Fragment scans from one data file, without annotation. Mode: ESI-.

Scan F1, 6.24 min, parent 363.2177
363.2180:100 319.2280:33

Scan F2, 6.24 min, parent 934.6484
934.6490:100

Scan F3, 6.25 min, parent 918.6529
622.4188:100 341.2195:61 497.3711:42

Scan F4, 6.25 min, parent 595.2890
595.2892:100

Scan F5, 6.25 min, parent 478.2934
478.2934:100

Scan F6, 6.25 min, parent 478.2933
281.2487:100 478.2933:70

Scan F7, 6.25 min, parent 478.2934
281.2487:100 478.2937:62

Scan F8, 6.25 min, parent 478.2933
281.2487:100 478.2925:17

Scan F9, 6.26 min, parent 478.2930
281.2486:100 478.2932:56

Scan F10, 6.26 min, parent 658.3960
658.3965:100 622.4188:75

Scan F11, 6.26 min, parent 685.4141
61.9880:100 685.4149:20

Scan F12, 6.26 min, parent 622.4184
622.4185:100

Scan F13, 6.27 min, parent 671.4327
255.2332:100 625.4275:60 391.2261:47 152.9959:45 279.2331:34 409.2367:17 415.2262:11 623.4218:7 635.4222:6

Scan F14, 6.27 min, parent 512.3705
512.3705:100 457.2966:15

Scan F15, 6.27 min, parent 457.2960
457.2961:100

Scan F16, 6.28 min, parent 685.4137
61.9880:100

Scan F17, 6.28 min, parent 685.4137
61.9881:100

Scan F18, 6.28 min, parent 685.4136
61.9881:100 685.4145:25

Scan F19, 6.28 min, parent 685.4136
61.9881:100 685.4143:33 622.4183:4

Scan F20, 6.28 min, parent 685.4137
61.9881:100 685.4144:32 622.4198:4

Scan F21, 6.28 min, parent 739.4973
739.4972:100

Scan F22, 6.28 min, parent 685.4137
61.9880:100

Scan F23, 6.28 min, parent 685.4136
61.9880:100 685.4144:30

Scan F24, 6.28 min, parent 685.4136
61.9880:100 685.4146:26

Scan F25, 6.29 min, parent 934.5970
932.5997:100 934.5968:47

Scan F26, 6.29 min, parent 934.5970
311.1688:100 934.5964:15

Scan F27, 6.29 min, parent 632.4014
632.4014:100 504.3443:24 505.3474:9 491.3012:7 492.3053:2

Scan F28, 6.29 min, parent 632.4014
632.4022:100 71.0136:13 59.0135:11 253.2541:7 89.0244:6 101.0245:5 83.0501:4 85.0294:3

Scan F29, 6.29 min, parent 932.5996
932.5998:100

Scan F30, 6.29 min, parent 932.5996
309.1743:100 932.6028:7 96.9601:5

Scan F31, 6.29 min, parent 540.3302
540.3301:100

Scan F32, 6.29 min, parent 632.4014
632.4023:100 59.0134:5 71.0136:4 89.0243:4 101.0244:4 253.2537:3

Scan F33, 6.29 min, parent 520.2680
520.2678:100

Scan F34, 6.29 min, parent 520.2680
152.9960:100 520.2643:54 433.2361:33 78.9589:15 281.2485:9

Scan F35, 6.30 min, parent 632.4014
632.4022:100 71.0136:12 59.0135:9 253.2541:7

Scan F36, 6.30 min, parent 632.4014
632.4023:100 71.0136:5 59.0134:5 89.0243:4 101.0244:4 253.2538:3

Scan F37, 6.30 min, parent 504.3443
504.3471:100 130.0872:51 185.1656:44 279.2327:43 78.9589:15 242.1873:13

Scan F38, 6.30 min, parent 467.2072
467.2072:100

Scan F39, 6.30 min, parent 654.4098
608.4035:100 341.2191:48

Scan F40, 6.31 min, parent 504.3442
504.3442:100

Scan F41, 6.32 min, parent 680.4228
680.4229:100

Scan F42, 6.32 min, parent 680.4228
634.4190:100 341.2195:72

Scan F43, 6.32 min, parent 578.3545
578.3538:100 253.2538:16

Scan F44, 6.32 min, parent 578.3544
578.3545:100

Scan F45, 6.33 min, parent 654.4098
608.4036:100

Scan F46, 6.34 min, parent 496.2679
496.2679:100

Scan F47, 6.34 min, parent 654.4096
622.4185:100 623.4216:37 571.2889:27 501.1766:9 578.3544:8 624.4243:8 572.2922:8 496.2680:7 478.2937:6 564.3307:5 293.2122:4

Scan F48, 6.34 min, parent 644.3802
644.3818:100 608.4037:41 483.3561:37 341.2195:24

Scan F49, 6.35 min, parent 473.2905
473.2900:100

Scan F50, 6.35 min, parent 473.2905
473.2905:100

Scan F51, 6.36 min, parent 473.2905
473.2910:100 429.3018:7

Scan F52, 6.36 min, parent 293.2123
293.2123:100

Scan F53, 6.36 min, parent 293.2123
293.2126:100 113.0973:5

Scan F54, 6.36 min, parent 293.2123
293.2124:100

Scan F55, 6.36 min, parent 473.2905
473.2907:100 429.3018:7

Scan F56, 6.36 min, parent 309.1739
309.1739:100

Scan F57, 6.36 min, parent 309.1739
309.1738:100 96.9600:9

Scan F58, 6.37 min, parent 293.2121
293.2126:100

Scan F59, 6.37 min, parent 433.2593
152.9959:100 158.0221:35 78.9589:25

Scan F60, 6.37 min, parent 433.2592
433.2593:100

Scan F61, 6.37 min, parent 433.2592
152.9959:100 158.0221:29 78.9589:23 371.2958:9

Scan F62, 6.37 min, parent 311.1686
311.1687:100 311.2187:4

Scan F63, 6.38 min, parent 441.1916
441.1916:100

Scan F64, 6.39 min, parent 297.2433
297.2435:100 297.1551:21

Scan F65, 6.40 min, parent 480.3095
480.3093:100

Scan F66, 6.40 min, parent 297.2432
297.2434:100

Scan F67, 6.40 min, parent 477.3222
477.3221:100

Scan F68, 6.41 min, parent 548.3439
548.3437:100

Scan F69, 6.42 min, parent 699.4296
61.9880:100

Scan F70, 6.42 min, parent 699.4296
61.9881:100

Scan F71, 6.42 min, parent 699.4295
672.4112:100 682.4395:86 636.4341:78 489.2181:42 673.4138:39 674.4092:37 683.4423:35 637.4370:30 699.4295:25 490.2214:15 675.4109:12 684.4450:8 638.4397:7

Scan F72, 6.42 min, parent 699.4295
61.9880:100 699.4303:30

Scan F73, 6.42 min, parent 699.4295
61.9880:100 699.4306:27

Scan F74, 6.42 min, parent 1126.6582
489.2181:100 636.4344:52 377.0929:22 341.2184:15
